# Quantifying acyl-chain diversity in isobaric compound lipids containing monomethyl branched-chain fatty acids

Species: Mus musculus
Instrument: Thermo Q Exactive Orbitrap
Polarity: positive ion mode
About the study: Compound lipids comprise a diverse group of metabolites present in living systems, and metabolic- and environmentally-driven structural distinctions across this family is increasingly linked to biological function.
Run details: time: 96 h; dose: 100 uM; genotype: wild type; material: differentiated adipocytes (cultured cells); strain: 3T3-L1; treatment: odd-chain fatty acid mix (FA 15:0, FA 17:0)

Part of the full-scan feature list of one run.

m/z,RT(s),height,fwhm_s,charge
218.945,1523,4.1e5,5,-
1710.474,1524,2.5e6,5,1
842.758,1524,1.5e6,8,1
857.757,1524,7.9e5,6,-
218.695,1524,6.9e5,8,-
589.518,1524,2.5e6,8,1
265.252,1525,4.6e5,11,-
869.698,1526,4.2e6,7,1
1684.461,1526,3.6e6,6,1
1679.504,1526,3.1e6,3,1
831.742,1526,2.6e6,7,1
829.797,1527,2.5e6,7,1
535.508,1527,2.1e6,7,1
212.191,1527,1.8e6,8,-
212.442,1527,1.0e6,9,-
212.319,1527,4.9e5,3,-
1653.489,1529,3.6e6,8,1
818.759,1529,1.3e6,11,-
854.760,1529,3.4e6,6,-
371.100,1529,4.3e5,17,-
855.764,1530,3.1e6,6,-
509.492,1530,1.2e6,8,-
1632.428,1531,4.1e6,10,-
805.725,1531,2.2e6,6,1
205.687,1531,1.9e6,9,-
313.273,1531,1.1e6,9,-
205.938,1531,1.0e6,9,-
535.471,1532,3.6e6,8,1
1601.457,1532,2.8e6,5,1
843.683,1533,3.9e6,12,1
521.492,1533,3.1e6,9,1
1633.432,1534,4.2e6,11,1
884.828,1534,8.4e5,8,-
792.743,1535,3.2e6,12,1
1606.412,1535,2.6e6,8,1
840.789,1535,1.1e6,10,-
796.676,1535,1.8e6,6,-
847.756,1535,1.1e6,10,-
782.721,1535,9.4e5,8,-
1581.400,1535,8.8e5,6,-
817.669,1536,1.1e6,8,-
547.471,1537,3.6e6,9,1
509.456,1537,9.5e5,7,-
766.727,1538,2.5e6,10,1
495.476,1538,1.6e6,9,-
749.700,1538,5.8e5,8,-
493.461,1538,5.8e5,8,-
562.491,1538,4.0e5,4,-
778.727,1539,4.3e6,8,1
521.456,1539,2.6e6,8,1
908.806,1539,1.0e6,8,1
507.477,1539,9.2e5,9,-
842.762,1539,7.8e5,9,1
775.717,1539,5.7e5,3,-
856.733,1539,5.5e5,7,-
467.446,1539,5.3e5,6,-
760.583,1540,7.5e5,7,-
523.506,1540,7.4e5,8,-
740.711,1540,6.0e5,8,-
480.395,1540,5.8e5,8,-
943.772,1540,5.3e5,7,1
1646.441,1540,4.3e5,4,1
750.558,1540,4.0e5,8,-
573.487,1540,3.7e5,6,-
492.404,1541,3.8e6,13,1
436.341,1541,2.5e6,11,1
928.825,1541,1.9e6,16,1
984.892,1541,5.3e5,9,1
764.573,1541,4.8e5,9,-
895.714,1541,4.5e5,5,-
996.894,1541,4.5e5,6,-
930.847,1542,3.5e6,7,1
917.758,1542,2.0e6,6,1
905.757,1542,1.5e6,8,1
450.357,1542,1.5e6,10,1
830.758,1542,1.2e6,17,1
970.878,1542,1.0e6,12,1
413.265,1542,9.3e5,8,-
565.518,1542,8.8e5,9,-
942.845,1542,7.6e5,9,1
752.711,1542,6.6e5,6,1
968.863,1542,6.5e5,8,-
982.878,1542,5.9e5,8,-
495.440,1542,5.8e5,8,-
240.268,1542,5.6e5,10,-
1724.489,1542,5.3e5,4,1
920.809,1542,5.2e5,6,-
1698.475,1542,5.0e5,5,1
1672.459,1542,4.8e5,7,1
857.698,1542,4.6e5,4,-
494.464,1542,3.9e5,7,-
972.894,1543,4.0e6,7,1
891.743,1543,1.6e6,7,1
909.729,1543,1.3e6,6,1
956.862,1543,9.0e5,7,1
889.712,1543,8.1e5,4,-
536.511,1543,5.9e5,5,-
1764.520,1543,5.4e5,5,-
815.708,1544,6.1e5,7,-
419.315,1544,6.1e5,20,-
